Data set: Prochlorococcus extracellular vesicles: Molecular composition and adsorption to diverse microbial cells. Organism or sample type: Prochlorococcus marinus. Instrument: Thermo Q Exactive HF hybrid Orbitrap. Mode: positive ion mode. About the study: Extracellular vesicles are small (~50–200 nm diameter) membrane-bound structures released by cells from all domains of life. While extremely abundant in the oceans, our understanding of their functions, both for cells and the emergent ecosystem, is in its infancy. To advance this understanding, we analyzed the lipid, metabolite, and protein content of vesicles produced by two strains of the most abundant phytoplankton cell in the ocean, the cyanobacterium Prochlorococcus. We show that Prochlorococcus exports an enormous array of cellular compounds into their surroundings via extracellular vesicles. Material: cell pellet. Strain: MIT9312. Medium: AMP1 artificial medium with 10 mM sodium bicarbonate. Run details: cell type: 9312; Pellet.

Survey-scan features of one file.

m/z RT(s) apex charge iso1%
618.730 1389 3.5e5 - -
700.687 1389 3.3e5 - -
446.769 1389 3.2e5 - -
514.804 1389 3.1e5 - -
656.726 1389 3.1e5 - -
734.700 1389 3.0e5 - -
242.885 1389 2.5e5 - -
572.743 1389 2.4e5 - -
348.849 1389 2.4e5 - -
698.742 1389 2.0e5 - -
436.828 1389 1.9e5 - -
286.874 1389 1.8e5 - -
246.881 1389 1.7e5 - -
528.714 1389 1.3e5 - -
390.802 1390 6.0e5 - -
122.946 1390 5.9e5 - -
512.741 1390 3.0e5 - -
740.706 1390 2.9e5 - -
84.064 1390 2.3e5 - -
119.982 1390 2.2e5 - -
716.658 1390 2.1e5 - -
350.827 1390 2.0e5 - -
167.093 1390 1.6e5 - -
392.864 1390 1.6e5 - -
87.056 1391 6.6e5 - -
446.795 1391 5.5e5 - -
550.760 1391 4.0e5 - -
125.082 1391 3.9e5 - -
406.777 1391 3.2e5 - -
614.759 1391 3.1e5 - -
632.680 1391 2.8e5 - -
514.765 1391 2.6e5 - -
566.734 1391 1.5e5 - -
286.836 1391 1.2e5 - -
630.733 1391 1.2e5 - -
444.796 1392 7.0e5 - -
696.744 1392 6.5e5 - -
528.778 1392 6.2e5 - -
576.803 1392 5.9e5 - -
512.766 1392 5.6e5 - -
406.840 1392 5.5e5 - -
674.762 1392 4.5e5 - -
368.819 1392 4.5e5 - -
526.716 1392 4.1e5 - -
466.779 1392 4.1e5 - -
340.804 1392 4.1e5 - -
712.717 1392 4.1e5 - -
506.797 1392 4.0e5 - -
628.735 1392 3.8e5 - -
606.753 1392 3.8e5 - -
364.849 1392 3.7e5 - -
528.740 1392 3.6e5 - -
346.838 1392 3.6e5 - -
592.777 1392 3.6e5 - -
456.798 1392 3.6e5 - -
284.866 1392 3.4e5 - -
420.752 1392 3.4e5 - -
392.826 1392 3.2e5 - -
256.860 1392 2.6e5 - -
552.759 1392 2.4e5 - -
99.075 1392 2.4e5 - -
566.708 1392 2.3e5 - -
608.751 1392 2.2e5 - -
650.716 1392 2.1e5 - -
354.780 1392 2.1e5 - -
544.752 1392 2.1e5 - -
492.821 1392 1.8e5 - -
530.778 1392 1.8e5 - -
180.872 1392 1.7e5 - -
276.832 1392 1.7e5 - -
676.760 1392 1.6e5 - -
650.679 1392 1.6e5 - -
610.689 1392 1.5e5 - -
201.897 1392 1.3e5 - -
542.690 1392 1.2e5 - -
398.770 1392 1.2e5 - -
360.814 1393 5.2e5 - -
220.890 1393 4.9e5 - -
472.772 1393 3.9e5 - -
422.776 1393 3.6e5 - -
594.711 1393 2.8e5 - -
408.800 1393 2.6e5 - -
164.898 1393 2.5e5 - -
384.794 1393 2.4e5 - -
234.869 1393 2.3e5 - -
380.823 1393 2.2e5 - -
422.814 1393 2.0e5 - -
462.769 1393 1.9e5 - -
262.855 1393 1.9e5 - -
276.856 1393 1.6e5 - -
530.739 1393 1.5e5 - -
314.787 1393 1.3e5 - -
218.866 1394 5.2e5 - -
300.811 1394 4.5e5 - -
342.828 1394 3.4e5 - -
230.913 1394 2.7e5 - -
300.840 1394 2.5e5 - -
488.746 1394 1.9e5 - -
460.770 1394 1.7e5 - -
232.842 1394 1.6e5 - -
